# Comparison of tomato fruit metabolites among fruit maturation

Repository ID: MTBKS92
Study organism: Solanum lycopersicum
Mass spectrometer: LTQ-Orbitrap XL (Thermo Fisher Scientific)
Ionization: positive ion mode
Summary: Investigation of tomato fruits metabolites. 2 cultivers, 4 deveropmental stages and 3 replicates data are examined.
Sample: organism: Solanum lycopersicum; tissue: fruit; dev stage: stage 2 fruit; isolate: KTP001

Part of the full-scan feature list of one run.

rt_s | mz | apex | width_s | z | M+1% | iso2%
86 | 226.011 | 4.9e4 | 11 | - | - | -
86 | 214.071 | 4.7e4 | 10 | - | - | -
86 | 346.047 | 3.8e4 | 9 | - | - | -
86 | 199.109 | 3.8e4 | 28 | - | - | -
86 | 502.410 | 3.3e4 | 6 | - | - | -
86 | 335.775 | 3.2e4 | 14 | - | - | -
86 | 793.615 | 3.2e4 | 14 | - | - | -
87 | 119.049 | 2.0e5 | 5 | - | - | -
87 | 188.055 | 1.5e5 | 12 | - | - | -
87 | 327.083 | 1.3e5 | 17 | - | - | -
87 | 190.071 | 7.7e4 | 19 | - | - | -
87 | 578.546 | 6.9e4 | 10 | - | - | -
87 | 578.588 | 6.1e4 | 7 | - | - | -
87 | 262.998 | 5.2e4 | 36 | - | - | -
87 | 294.155 | 4.6e4 | 14 | - | - | -
87 | 448.181 | 3.1e4 | 5 | - | - | -
88 | 374.108 | 2.5e5 | 8 | 1 | 20 | -
88 | 123.044 | 2.0e5 | 8 | - | - | -
88 | 327.074 | 1.1e5 | 11 | - | - | -
88 | 170.045 | 8.5e4 | 8 | - | - | -
88 | 190.056 | 8.1e4 | 32 | - | - | -
88 | 578.675 | 6.6e4 | 10 | - | - | -
88 | 183.078 | 5.9e4 | 6 | - | - | -
88 | 578.719 | 5.8e4 | 19 | - | - | -
88 | 578.656 | 5.7e4 | 4 | - | - | -
88 | 578.635 | 5.4e4 | 11 | - | - | -
88 | 578.618 | 5.1e4 | 10 | - | - | -
88 | 478.192 | 3.5e4 | 5 | - | - | -
88 | 1489.020 | 3.5e4 | 7 | - | - | -
89 | 199.192 | 1.4e5 | 9 | - | - | -
89 | 524.197 | 1.3e5 | 8 | - | - | -
89 | 319.150 | 7.3e4 | 8 | - | - | -
89 | 578.609 | 6.5e4 | 15 | - | - | -
89 | 578.749 | 6.5e4 | 9 | - | - | -
89 | 578.757 | 6.5e4 | 6 | - | - | -
89 | 578.680 | 5.1e4 | 11 | - | - | -
91 | 132.097 | 2.2e5 | 6 | - | - | -
91 | 132.107 | 2.0e5 | 10 | - | - | -
91 | 182.077 | 1.3e5 | 11 | - | - | -
91 | 133.108 | 9.0e4 | 13 | - | - | -
91 | 312.165 | 8.4e4 | 12 | - | - | -
91 | 327.067 | 6.8e4 | 7 | - | - | -
91 | 182.075 | 6.2e4 | 13 | - | - | -
91 | 366.133 | 4.2e4 | 7 | - | - | -
91 | 362.145 | 3.5e4 | 9 | - | - | -
92 | 578.556 | 6.8e4 | 8 | - | - | -
92 | 307.186 | 6.1e4 | 7 | - | - | -
92 | 578.500 | 5.7e4 | 10 | - | - | -
92 | 475.222 | 4.7e4 | 11 | - | - | -
92 | 198.401 | 3.8e4 | 26 | - | - | -
93 | 206.102 | 1.7e5 | 9 | - | - | -
93 | 276.108 | 1.5e5 | 9 | - | - | -
93 | 332.074 | 5.0e4 | 5 | - | - | -
93 | 278.087 | 4.2e4 | 5 | - | - | -
93 | 578.327 | 3.6e4 | 13 | - | - | -
93 | 578.309 | 3.6e4 | 9 | - | - | -
94 | 241.155 | 1.1e5 | 31 | - | - | -
94 | 314.092 | 1.0e5 | 10 | - | - | -
94 | 397.056 | 6.6e4 | 24 | - | - | -
96 | 166.072 | 7.7e4 | 9 | - | - | -
96 | 139.050 | 5.7e4 | 9 | - | - | -
96 | 362.086 | 5.3e4 | 6 | - | - | -
96 | 237.187 | 3.2e4 | 26 | - | - | -
97 | 328.125 | 9.1e4 | 8 | - | - | -
97 | 427.017 | 8.0e4 | 31 | - | - | -
97 | 327.058 | 6.8e4 | 15 | - | - | -
97 | 578.161 | 3.8e4 | 7 | - | - | -
97 | 578.199 | 3.5e4 | 6 | - | - | -
97 | 446.152 | 3.2e4 | 11 | - | - | -
98 | 339.155 | 1.4e5 | 9 | 1 | 18 | -
98 | 219.027 | 9.4e4 | 30 | - | - | -
98 | 269.101 | 7.3e4 | 8 | - | - | -
101 | 411.045 | 4.0e4 | 26 | - | - | -
102 | 267.097 | 4.7e4 | 10 | - | - | -
102 | 206.026 | 4.3e4 | 25 | - | - | -
102 | 215.128 | 4.2e4 | 63 | - | - | -
104 | 199.181 | 6.3e4 | 42 | - | - | -
104 | 385.092 | 6.1e4 | 47 | - | - | -
104 | 149.081 | 3.4e4 | 12 | - | - | -
104 | 253.128 | 3.3e4 | 14 | - | - | -
105 | 267.107 | 6.3e4 | 11 | - | - | -
105 | 243.123 | 3.3e4 | 20 | - | - | -
107 | 284.134 | 1.0e5 | 11 | - | - | -
107 | 229.155 | 9.6e4 | 15 | - | - | -
107 | 322.107 | 8.5e4 | 12 | - | - | -
107 | 105.055 | 4.8e4 | 11 | - | - | -
107 | 205.028 | 3.7e4 | 9 | - | - | -
109 | 322.055 | 7.1e4 | 12 | - | - | -
109 | 200.044 | 5.4e4 | 42 | - | - | -
109 | 383.145 | 4.7e4 | 11 | - | - | -
112 | 175.024 | 1.1e5 | 32 | - | - | -
113 | 115.039 | 1.3e5 | 14 | - | - | -
113 | 578.387 | 3.6e4 | 34 | - | - | -
115 | 277.092 | 1.3e5 | 14 | 1 | 11 | -
115 | 151.039 | 3.8e4 | 17 | - | - | -
115 | 315.048 | 3.7e4 | 13 | - | - | -
116 | 298.150 | 7.4e4 | 15 | - | - | -
116 | 181.086 | 6.5e4 | 15 | - | - | -
118 | 614.229 | 2.3e5 | 15 | 1 | 25 | -
118 | 174.076 | 4.0e4 | 20 | - | - | -
